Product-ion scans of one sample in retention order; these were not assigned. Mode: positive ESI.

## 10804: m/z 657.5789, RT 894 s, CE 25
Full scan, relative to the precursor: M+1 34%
657.582	100
440.384	2
184.073	1
439.377	1
468.408	1
95.085	1

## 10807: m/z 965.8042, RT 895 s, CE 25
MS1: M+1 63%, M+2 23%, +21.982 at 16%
184.073	100
826.765	14
140.143	11
86.097	4

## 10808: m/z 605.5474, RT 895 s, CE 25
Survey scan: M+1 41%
605.547	100
95.086	1
264.268	1
83.086	1
81.070	1
109.101	1
97.101	1
111.117	1

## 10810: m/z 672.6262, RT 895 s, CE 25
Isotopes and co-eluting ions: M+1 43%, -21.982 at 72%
672.625	100

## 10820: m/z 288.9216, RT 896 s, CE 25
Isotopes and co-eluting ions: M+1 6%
90.977	100
220.934	58

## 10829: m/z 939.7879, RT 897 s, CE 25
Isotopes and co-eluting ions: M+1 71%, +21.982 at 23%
184.073	100
86.097	4

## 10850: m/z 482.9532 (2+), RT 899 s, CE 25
825.762	100
482.953	61
140.143	59
826.765	42
288.921	6
426.393	5
413.383	4

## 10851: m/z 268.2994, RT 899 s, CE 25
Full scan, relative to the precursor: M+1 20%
268.299	100
251.200	2
90.977	1
80.948	1
136.061	1
95.086	1
233.189	1

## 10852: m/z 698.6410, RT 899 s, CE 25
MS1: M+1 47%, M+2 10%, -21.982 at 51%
698.640	100
634.645	1

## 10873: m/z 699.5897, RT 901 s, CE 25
699.647	100

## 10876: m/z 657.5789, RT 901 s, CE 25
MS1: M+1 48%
440.382	100
264.268	65
439.378	64
468.414	54
95.086	40
289.179	38
412.353	38
292.299	37

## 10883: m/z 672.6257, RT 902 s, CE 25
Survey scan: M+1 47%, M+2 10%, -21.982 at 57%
672.625	100

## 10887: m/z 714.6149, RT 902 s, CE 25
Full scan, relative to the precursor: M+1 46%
714.616	100
673.629	15
184.074	6
497.451	3
100.040	3
298.140	2
146.981	2
503.276	2
345.243	2
581.520	2

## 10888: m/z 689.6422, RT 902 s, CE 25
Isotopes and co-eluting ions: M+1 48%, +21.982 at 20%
689.652	100
95.086	15
81.070	11
109.101	10
97.101	10
83.086	10
85.102	8
265.252	7
123.117	6
111.117	6
135.117	6
305.244	5
121.101	5
247.241	3
149.132	3
137.132	3
125.132	2
151.148	2

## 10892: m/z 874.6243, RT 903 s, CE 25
874.623	100
184.073	47
185.076	9
167.979	6
506.260	6
441.237	4
186.077	3
185.990	3
831.585	3
413.336	2
592.369	2
527.346	2
689.641	2

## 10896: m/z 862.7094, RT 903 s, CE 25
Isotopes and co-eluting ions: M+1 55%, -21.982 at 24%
862.708	100
184.073	1

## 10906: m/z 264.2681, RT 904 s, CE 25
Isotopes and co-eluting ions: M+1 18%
264.268	100
82.066	1

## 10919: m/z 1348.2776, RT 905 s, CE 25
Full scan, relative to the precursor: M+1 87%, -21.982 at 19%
698.641	100
672.625	55

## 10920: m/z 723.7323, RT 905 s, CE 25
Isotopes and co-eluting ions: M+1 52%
264.268	100
632.632	38
146.982	28
599.501	20
282.277	15
614.625	11
577.516	9
88.112	7
252.267	5
625.516	5
213.876	4

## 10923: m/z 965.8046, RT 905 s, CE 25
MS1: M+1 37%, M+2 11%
184.073	100
86.097	4

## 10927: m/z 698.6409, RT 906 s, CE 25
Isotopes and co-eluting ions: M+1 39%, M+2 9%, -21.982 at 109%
698.640	100

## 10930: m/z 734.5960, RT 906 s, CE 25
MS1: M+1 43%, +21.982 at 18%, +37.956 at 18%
450.361	100
184.073	74
734.592	53
432.350	48
473.376	7
492.408	7
185.077	6

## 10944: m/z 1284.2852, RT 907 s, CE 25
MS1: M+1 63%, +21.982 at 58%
264.268	100
632.633	49
634.648	23
266.284	22
616.639	21
282.279	13
614.627	10
252.268	10
368.388	7
284.295	4

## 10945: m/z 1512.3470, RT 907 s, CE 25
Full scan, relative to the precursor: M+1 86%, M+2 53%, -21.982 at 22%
862.708	100

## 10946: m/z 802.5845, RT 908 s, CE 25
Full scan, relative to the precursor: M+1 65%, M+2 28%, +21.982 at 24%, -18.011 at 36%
500.338	100
184.073	88
756.577	54
672.626	16
475.306	16
738.569	13
518.349	13
185.076	7
560.397	5
124.952	4

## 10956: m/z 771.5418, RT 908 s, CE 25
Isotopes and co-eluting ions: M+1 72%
771.538	100
551.323	95
184.073	60
508.305	35
224.969	21
533.314	19
242.980	17
515.303	16
106.027	16
373.343	14
447.316	11
238.948	9
206.959	9
414.369	9
185.076	8
120.042	7
469.296	7
487.306	5

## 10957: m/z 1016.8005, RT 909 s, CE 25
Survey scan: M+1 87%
310.310	100
282.278	94
292.299	38
184.073	35
674.682	33
308.294	33
306.315	28
278.284	13
656.667	13
998.780	8
264.268	5
280.299	4
494.972	4
95.085	4
86.096	4
121.101	4

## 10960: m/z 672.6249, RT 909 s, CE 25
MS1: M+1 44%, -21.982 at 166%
672.625	100

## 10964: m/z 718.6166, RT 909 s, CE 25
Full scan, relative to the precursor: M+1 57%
718.617	100
184.073	90
577.517	12
700.607	8
264.268	5

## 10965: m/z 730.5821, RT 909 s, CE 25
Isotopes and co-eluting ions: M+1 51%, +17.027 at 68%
672.625	100
184.073	35
80.948	33
339.288	10

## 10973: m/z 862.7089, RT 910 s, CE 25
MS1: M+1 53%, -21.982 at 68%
862.708	100
184.073	1

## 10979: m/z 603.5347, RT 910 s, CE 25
252.268	100
253.271	72
603.530	12
95.086	4

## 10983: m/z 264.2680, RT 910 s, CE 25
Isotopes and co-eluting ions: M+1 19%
264.268	100
82.066	1

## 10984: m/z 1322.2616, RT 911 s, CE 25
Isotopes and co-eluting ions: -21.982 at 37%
672.625	100

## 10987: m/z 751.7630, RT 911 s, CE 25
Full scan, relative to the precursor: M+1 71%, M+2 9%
102.128	100

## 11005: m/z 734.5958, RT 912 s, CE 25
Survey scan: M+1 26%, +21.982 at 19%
450.361	100
184.073	94
432.351	46
185.077	7
492.409	7
473.377	6

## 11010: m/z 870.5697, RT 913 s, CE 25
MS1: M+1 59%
184.073	100
672.626	32
756.575	14
500.338	12
778.566	6
86.097	6
543.294	5
842.571	4

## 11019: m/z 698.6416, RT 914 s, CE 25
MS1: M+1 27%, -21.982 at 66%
698.641	100

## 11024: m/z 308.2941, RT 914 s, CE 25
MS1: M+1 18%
308.294	100
90.977	2
291.195	1

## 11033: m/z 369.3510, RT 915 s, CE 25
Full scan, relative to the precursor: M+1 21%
369.350	100
147.117	18
161.132	14
135.116	12
95.086	12
109.101	10
175.148	9
243.210	7
149.132	7
81.070	6
123.117	6
83.086	6
259.241	6
215.179	6
90.977	5
327.077	5
97.101	5
121.101	4

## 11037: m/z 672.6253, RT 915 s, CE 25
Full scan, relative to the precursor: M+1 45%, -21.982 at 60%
672.625	100

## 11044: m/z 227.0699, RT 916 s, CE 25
90.977	100
84.960	20
158.964	16
143.997	16
125.986	10
163.028	5

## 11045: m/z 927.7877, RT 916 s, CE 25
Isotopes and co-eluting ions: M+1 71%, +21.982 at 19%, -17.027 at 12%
184.073	100
86.097	4

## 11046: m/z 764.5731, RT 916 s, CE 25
102.128	100
184.073	19
467.406	8

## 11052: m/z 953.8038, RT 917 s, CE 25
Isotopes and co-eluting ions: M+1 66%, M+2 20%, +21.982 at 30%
184.073	100
86.097	5

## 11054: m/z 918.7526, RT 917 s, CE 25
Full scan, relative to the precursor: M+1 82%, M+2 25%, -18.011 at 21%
184.073	100
831.585	95
782.572	73
146.982	61
86.097	35
599.496	32
723.490	31
577.521	21
636.475	19
185.075	17
657.502	16
80.073	16
614.814	15

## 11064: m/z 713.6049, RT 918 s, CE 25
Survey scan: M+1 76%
713.602	100
345.240	3
672.625	2
496.443	2
695.669	1
440.383	1
468.412	1
327.227	1
215.144	1
95.086	1
495.443	1
339.290	1
288.920	1
524.475	1

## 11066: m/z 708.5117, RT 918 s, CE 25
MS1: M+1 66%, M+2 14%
607.390	100
551.328	97
495.265	74
663.453	72
184.073	16
673.610	14
411.348	7
439.202	7
339.289	6
325.273	6
607.279	5
409.368	5
185.076	4
81.070	4

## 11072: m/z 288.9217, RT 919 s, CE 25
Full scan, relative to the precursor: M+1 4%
90.977	100
220.934	58

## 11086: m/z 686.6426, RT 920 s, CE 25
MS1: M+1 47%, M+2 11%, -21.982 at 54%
686.642	100
361.027	3
431.086	2
359.029	2
317.208	1
239.094	1
288.922	1
184.073	1
357.069	1
360.029	1
430.089	1
355.068	1
318.212	1
167.054	1
429.091	1
356.068	1
278.894	1
240.098	1

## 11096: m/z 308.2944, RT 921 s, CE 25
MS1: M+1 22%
308.294	100
90.977	3
291.196	1

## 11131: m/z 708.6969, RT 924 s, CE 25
264.268	100
607.390	75
551.328	69
495.264	58
663.452	58
646.649	57
278.284	19
282.279	16
184.073	13
628.635	11
608.393	8
252.268	8
664.459	7
552.328	6
411.348	5
496.270	5
301.808	5
551.423	4

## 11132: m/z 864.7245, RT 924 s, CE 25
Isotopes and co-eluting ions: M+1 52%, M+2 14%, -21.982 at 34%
864.724	100
577.518	2
565.479	1
591.495	1
184.074	1
547.469	1
95.086	1
575.502	1
146.982	1

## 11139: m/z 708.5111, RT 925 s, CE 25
264.268	100
607.390	78
551.328	71
495.265	60
646.649	58
663.452	57
278.284	20
282.279	17
184.073	14
628.637	11
252.267	10
616.640	6
439.202	5
411.347	5

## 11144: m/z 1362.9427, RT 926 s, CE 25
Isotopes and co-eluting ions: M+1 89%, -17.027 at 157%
547.471	100
237.221	8
81.070	4
95.086	4

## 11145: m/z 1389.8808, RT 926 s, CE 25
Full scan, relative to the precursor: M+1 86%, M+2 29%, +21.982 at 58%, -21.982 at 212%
843.414	100
547.471	73
278.940	69
1389.877	63
825.400	61
296.950	41
689.412	18
198.974	14
571.178	8
237.221	8
435.186	7
95.086	5
81.070	5
1135.659	4
573.491	4
97.102	4
135.118	4

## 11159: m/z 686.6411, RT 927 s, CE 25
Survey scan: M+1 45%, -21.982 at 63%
686.641	100

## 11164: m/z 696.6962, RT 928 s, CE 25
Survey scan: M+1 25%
634.648	100
678.674	43
652.657	24
284.295	21
368.389	11
328.321	9
310.311	8
301.852	8
660.666	7
266.284	6
288.921	6
264.268	5
302.304	5
292.301	5
282.277	5

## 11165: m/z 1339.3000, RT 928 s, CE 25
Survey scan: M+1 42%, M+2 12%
686.641	100
687.645	99
674.640	79
675.643	68
213.795	7

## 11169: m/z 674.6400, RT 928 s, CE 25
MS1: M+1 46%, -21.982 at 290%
674.640	100

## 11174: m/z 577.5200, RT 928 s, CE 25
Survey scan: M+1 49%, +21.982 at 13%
577.516	100
95.086	19
81.070	14
83.086	12
109.101	12
97.101	9
265.252	8
85.102	7
121.101	7
239.236	6
135.117	6
123.117	6
111.117	4
137.132	4
149.133	3
247.242	3
151.148	2
165.163	2

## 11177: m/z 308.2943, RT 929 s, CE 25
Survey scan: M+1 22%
308.294	100
90.977	4
301.854	1
290.211	1
291.197	1
290.247	1
290.180	1
273.134	1
263.238	1
285.027	1

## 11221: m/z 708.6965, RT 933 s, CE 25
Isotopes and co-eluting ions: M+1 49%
264.268	100
607.390	62
551.327	60
646.648	57
495.265	47
663.451	43
278.284	25
282.279	13
184.073	11
628.639	10
252.270	8
552.331	8
292.299	7
608.388	6
411.346	5
439.203	5
664.448	5

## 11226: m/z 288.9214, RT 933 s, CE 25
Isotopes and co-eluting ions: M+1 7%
90.977	100
220.934	60

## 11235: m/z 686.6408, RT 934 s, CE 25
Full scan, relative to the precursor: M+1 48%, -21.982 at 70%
686.640	100

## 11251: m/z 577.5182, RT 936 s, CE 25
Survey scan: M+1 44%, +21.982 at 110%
577.516	100
95.086	19
83.086	14
109.101	13
81.070	12
97.101	10
85.102	9
265.252	8
135.117	7
121.101	6
239.237	6
123.117	6
111.117	5
247.241	3
137.132	3
149.132	3
151.147	3
93.070	2

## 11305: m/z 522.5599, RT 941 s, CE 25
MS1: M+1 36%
522.560	100
504.506	1
95.086	1
184.073	1
81.070	1
109.101	1
298.310	1
85.101	1
270.279	1

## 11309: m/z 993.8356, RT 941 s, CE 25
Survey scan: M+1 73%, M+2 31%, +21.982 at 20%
184.073	100
86.097	5

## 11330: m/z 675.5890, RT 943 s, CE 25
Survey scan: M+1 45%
675.583	100
184.073	1
307.220	1
313.271	1
214.147	1

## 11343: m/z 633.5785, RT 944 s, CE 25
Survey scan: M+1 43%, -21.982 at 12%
633.573	100
264.268	41
265.272	32
615.625	7
282.278	6
283.281	5
252.267	4
253.272	3
95.085	2

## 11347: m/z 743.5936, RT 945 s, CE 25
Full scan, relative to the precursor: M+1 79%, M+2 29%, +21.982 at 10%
743.588	100
184.073	83
675.587	38
213.885	23
684.488	12
185.076	12
405.304	11
603.541	9
86.097	8
542.065	8
200.799	8
97.101	7
90.977	7

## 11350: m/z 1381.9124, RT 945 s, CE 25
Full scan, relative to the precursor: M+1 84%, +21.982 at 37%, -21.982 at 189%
274.969	100
547.471	49
561.487	46
821.432	26
835.447	26
256.958	9
1381.911	9
237.221	7
535.474	6
95.086	5
81.070	5
573.489	4
121.101	4

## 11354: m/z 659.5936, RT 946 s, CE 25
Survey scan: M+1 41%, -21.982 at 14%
659.592	100
89.060	1
264.268	1
95.086	1
133.086	1
83.086	1
321.313	1

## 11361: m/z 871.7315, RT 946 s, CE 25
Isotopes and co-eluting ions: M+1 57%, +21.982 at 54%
871.734	100
184.073	46
589.479	9
615.496	6
295.223	5
577.518	2
599.504	2

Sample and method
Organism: Homo sapiens
Acquired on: ABI Sciex 6600 TripleTOF
Strain: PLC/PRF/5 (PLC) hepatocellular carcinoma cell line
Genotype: wild type
Material: Cultured cells
Sample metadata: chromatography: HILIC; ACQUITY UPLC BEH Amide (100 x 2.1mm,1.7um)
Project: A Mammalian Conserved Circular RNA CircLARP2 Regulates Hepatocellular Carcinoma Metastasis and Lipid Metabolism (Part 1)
